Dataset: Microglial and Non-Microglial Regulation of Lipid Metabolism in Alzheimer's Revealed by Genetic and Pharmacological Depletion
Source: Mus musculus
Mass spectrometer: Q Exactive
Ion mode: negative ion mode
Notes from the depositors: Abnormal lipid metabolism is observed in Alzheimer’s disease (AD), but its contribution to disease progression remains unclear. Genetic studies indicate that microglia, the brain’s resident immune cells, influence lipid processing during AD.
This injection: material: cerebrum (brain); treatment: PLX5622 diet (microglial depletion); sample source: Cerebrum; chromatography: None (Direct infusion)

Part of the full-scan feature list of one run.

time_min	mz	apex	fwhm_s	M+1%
2.73	686.855	2.9e4	15	-
2.74	729.012	3.0e4	3	-
2.74	795.570	2.7e4	16	-
2.74	752.847	2.0e4	5	-
2.75	937.938	3.0e4	13	-
2.75	610.955	2.0e4	5	-
2.76	825.930	3.8e4	13	-
2.76	733.413	3.5e4	34	-
2.76	633.331	3.3e4	10	-
2.76	853.843	3.2e4	11	-
2.76	866.589	3.2e4	7	-
2.76	831.592	2.3e4	5	-
2.77	772.396	3.1e4	5	-
2.77	834.785	2.2e4	4	-
2.77	856.604	2.4e4	14	-
2.77	604.324	2.2e4	7	-
2.77	770.528	2.0e4	4	-
2.78	903.639	2.8e4	10	-
2.78	587.502	2.6e4	6	-
2.78	872.535	2.2e4	6	-
2.78	754.440	2.0e4	8	-
2.79	795.475	3.5e4	18	-
2.79	790.499	2.7e4	8	-
2.79	683.304	2.4e4	8	-
2.79	769.532	2.3e4	10	-
2.79	954.839	2.3e4	6	-
2.79	618.329	2.0e4	7	-
2.80	791.554	3.6e4	6	-
2.80	564.534	3.5e4	6	-
2.80	819.515	3.5e4	7	-
2.80	660.386	2.7e4	7	-
2.80	743.540	2.7e4	5	-
2.80	816.529	2.7e4	6	-
2.80	993.925	2.6e4	6	-
2.80	696.466	2.3e4	6	-
2.80	840.529	2.2e4	4	-
2.80	828.574	2.0e4	5	-
2.80	729.454	2.0e4	5	-
2.80	809.570	1.8e4	4	-
2.81	957.786	3.0e4	5	-
2.81	557.333	2.9e4	4	-
2.81	856.506	2.9e4	7	-
2.81	721.479	2.5e4	4	-
2.81	772.547	2.2e4	5	-
2.82	764.008	3.6e4	10	-
2.82	958.918	3.6e4	18	-
2.82	693.930	3.3e4	7	-
2.82	768.954	3.1e4	16	-
2.82	925.923	3.1e4	4	-
2.82	802.956	2.6e4	5	-
2.82	679.405	2.3e4	10	-
2.82	898.505	2.1e4	5	-
2.86	682.443	2.8e4	14	-
2.86	752.846	2.5e4	4	-
2.86	610.449	1.6e4	4	-
2.87	624.951	2.9e4	3	-
2.87	742.384	2.9e4	10	-
2.87	580.961	2.6e4	7	-
2.87	597.473	2.5e4	3	-
2.87	986.931	2.2e4	3	-
2.87	796.444	2.1e4	4	-
2.88	590.949	2.4e4	7	-
2.88	901.542	2.0e4	4	-
2.89	908.535	3.5e4	6	-
2.89	730.545	3.5e4	15	-
2.89	699.476	3.3e4	6	-
2.89	772.395	3.3e4	8	-
2.89	783.498	3.2e4	15	-
2.89	856.505	3.2e4	10	-
2.89	686.518	2.9e4	12	-
2.89	871.622	2.9e4	10	-
2.89	553.278	2.9e4	7	-
2.89	784.511	2.7e4	5	-
2.89	701.528	2.6e4	7	-
2.89	758.386	2.6e4	12	-
2.89	737.441	2.0e4	8	-
2.90	795.977	3.6e4	23	-
2.90	675.940	2.9e4	2	-
2.90	968.845	2.2e4	4	-
2.92	912.565	3.7e4	8	-
2.92	604.313	3.3e4	8	-
2.92	973.548	2.7e4	8	-
2.92	595.385	2.3e4	7	-
2.93	660.386	3.3e4	4	-
2.93	721.461	3.1e4	3	-
2.93	786.496	3.0e4	4	-
2.93	581.512	3.0e4	19	-
2.93	717.524	2.9e4	5	-
2.93	617.330	2.8e4	12	-
2.93	859.470	2.7e4	4	-
2.93	723.513	2.6e4	15	-
2.93	666.343	2.6e4	12	-
2.93	585.486	2.6e4	9	-
2.93	961.936	2.6e4	13	-
2.93	565.517	2.5e4	13	-
2.93	683.304	2.5e4	15	-
2.93	729.454	2.4e4	8	-
2.93	584.354	2.3e4	26	-
2.93	594.960	2.3e4	5	-
2.95	797.488	3.2e4	6	-
2.96	714.369	3.2e4	37	-
2.97	693.870	2.9e4	3	-
2.97	714.469	1.7e4	5	-
2.98	777.561	3.2e4	18	-
2.98	885.594	2.4e4	3	-
2.98	682.444	2.1e4	5	-
2.98	564.341	1.6e4	4	-
2.99	840.529	3.0e4	11	-
3.00	793.499	3.1e4	20	-
3.00	564.278	2.7e4	4	-
3.00	764.007	2.3e4	7	-
3.01	944.540	2.5e4	4	-
3.01	606.377	2.5e4	7	-
3.03	908.922	2.1e4	16	-
3.03	889.578	2.0e4	5	-
3.03	913.528	1.9e4	3	-
3.03	686.518	1.5e4	4	-
3.04	567.272	3.3e4	26	-
3.04	971.939	3.2e4	19	-
3.04	834.493	3.1e4	3	-
3.04	724.430	3.0e4	24	-
3.04	754.440	2.9e4	6	-
3.04	940.827	2.4e4	12	-
3.04	968.845	2.3e4	6	-
3.04	943.802	2.1e4	10	-
3.04	711.530	1.7e4	5	-
3.04	594.961	1.7e4	2	-
3.04	660.386	1.8e4	6	-
3.06	825.930	2.0e4	5	-
3.07	925.923	2.2e4	3	-
3.07	776.549	2.2e4	3	-
3.07	624.951	2.1e4	16	-
3.07	775.505	2.0e4	5	-
3.08	740.382	3.0e4	14	-
3.08	725.936	3.0e4	19	-
3.08	808.568	3.0e4	32	-
3.08	937.938	2.9e4	7	-
3.08	691.526	2.8e4	9	-
3.08	802.956	2.8e4	16	-
3.08	902.950	2.6e4	4	-
3.08	826.514	2.6e4	7	-
3.08	594.288	2.4e4	4	-
3.08	721.479	2.1e4	8	-
3.08	871.947	2.0e4	9	-
3.08	777.509	2.0e4	2	-
3.08	712.368	1.7e4	4	-
3.08	590.949	1.7e4	5	-
3.09	853.843	3.2e4	6	-
3.09	675.939	3.2e4	7	-
3.09	861.942	2.3e4	6	-
3.09	699.476	2.3e4	5	-
3.09	968.845	2.1e4	4	-
3.09	562.518	1.8e4	5	-
3.10	908.535	2.0e4	3	-
3.10	958.919	1.9e4	4	-
3.11	600.254	2.0e4	5	-
3.11	694.356	3.4e4	19	-
3.11	580.961	2.3e4	17	-
3.11	617.355	2.1e4	5	-
3.11	599.362	1.7e4	8	-
3.11	649.277	1.6e4	5	-
3.12	602.426	2.8e4	20	-
3.12	856.568	2.4e4	11	-
3.12	689.392	2.1e4	12	-
3.12	680.361	1.8e4	18	-
3.13	796.542	3.3e4	25	-
3.14	903.640	2.1e4	6	-
3.14	598.495	1.9e4	6	-
3.15	957.786	3.0e4	20	-
3.15	872.635	2.4e4	2	-
3.15	856.928	2.3e4	13	-
3.15	713.546	2.1e4	12	-
3.15	660.551	1.9e4	8	-
3.16	586.495	3.6e4	11	-
3.16	776.547	3.5e4	6	-
3.16	638.294	3.5e4	22	-
3.16	867.504	3.4e4	19	-
3.16	840.531	3.3e4	3	-
3.16	864.611	2.8e4	8	-
3.16	665.349	2.7e4	14	-
3.16	796.444	2.6e4	10	-
3.16	643.289	2.6e4	3	-
3.16	764.007	2.4e4	9	-
3.16	567.272	2.3e4	13	-
3.16	973.548	2.2e4	6	-
3.16	666.343	2.2e4	8	-
3.16	742.384	2.2e4	13	-
3.16	917.486	2.2e4	10	-
3.17	730.545	2.2e4	5	-
3.17	733.413	1.8e4	7	-
3.18	825.452	2.8e4	19	-
3.18	782.432	2.5e4	12	-
3.18	826.514	2.0e4	4	-
3.18	790.936	1.6e4	4	-
3.19	723.454	2.3e4	3	-
3.21	709.941	3.1e4	21	-
3.21	993.925	2.1e4	8	-
3.21	913.527	2.0e4	5	-
3.21	590.949	2.0e4	3	-
3.22	783.476	3.7e4	20	-
